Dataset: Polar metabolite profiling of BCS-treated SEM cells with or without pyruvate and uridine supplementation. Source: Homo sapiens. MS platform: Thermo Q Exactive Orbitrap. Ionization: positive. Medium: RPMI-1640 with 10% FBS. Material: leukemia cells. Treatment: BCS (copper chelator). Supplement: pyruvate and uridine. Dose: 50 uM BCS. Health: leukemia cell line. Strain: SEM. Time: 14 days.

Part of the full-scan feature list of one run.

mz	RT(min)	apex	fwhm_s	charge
160.075	11.05	6.4e4	63	-
286.116	11.05	5.2e4	55	-
734.056	11.05	4.9e4	8	-
205.154	11.05	4.8e4	17	-
809.004	11.05	4.7e4	8	-
484.128	11.05	3.9e4	32	-
87.044	11.05	3.8e4	449	-
99.055	11.05	3.5e4	41	-
97.028	11.08	1.5e5	14	-
911.999	11.08	1.1e5	12	-
194.084	11.08	8.6e4	31	-
428.073	11.08	7.3e4	12	-
97.027	11.08	6.5e4	15	-
525.029	11.08	4.6e4	9	-
212.084	11.08	4.1e4	20	-
589.007	11.10	1.9e5	17	1
546.999	11.10	9.8e4	18	1
545.951	11.10	8.5e4	17	-
586.974	11.10	7.3e4	17	-
507.962	11.10	4.4e4	11	-
174.992	11.10	3.7e4	96	-
159.113	11.10	3.6e4	430	-
348.068	11.13	2.3e5	20	-
426.989	11.15	1.6e5	17	-
191.066	11.15	1.3e5	18	-
551.952	11.15	1.2e5	28	1
382.077	11.15	1.1e5	18	-
933.972	11.15	5.8e4	11	-
589.949	11.15	4.6e4	26	-
152.070	11.15	4.0e4	455	-
193.158	11.15	3.8e4	406	-
184.038	11.15	3.6e4	23	-
391.042	11.18	1.5e5	12	-
649.926	11.18	3.6e4	14	-
364.064	11.21	2.1e5	11	1
303.046	11.21	7.9e4	12	-
152.056	11.21	5.5e4	12	-
159.040	11.23	2.6e5	9	-
706.009	11.23	1.4e5	9	1
88.039	11.23	1.0e5	12	-
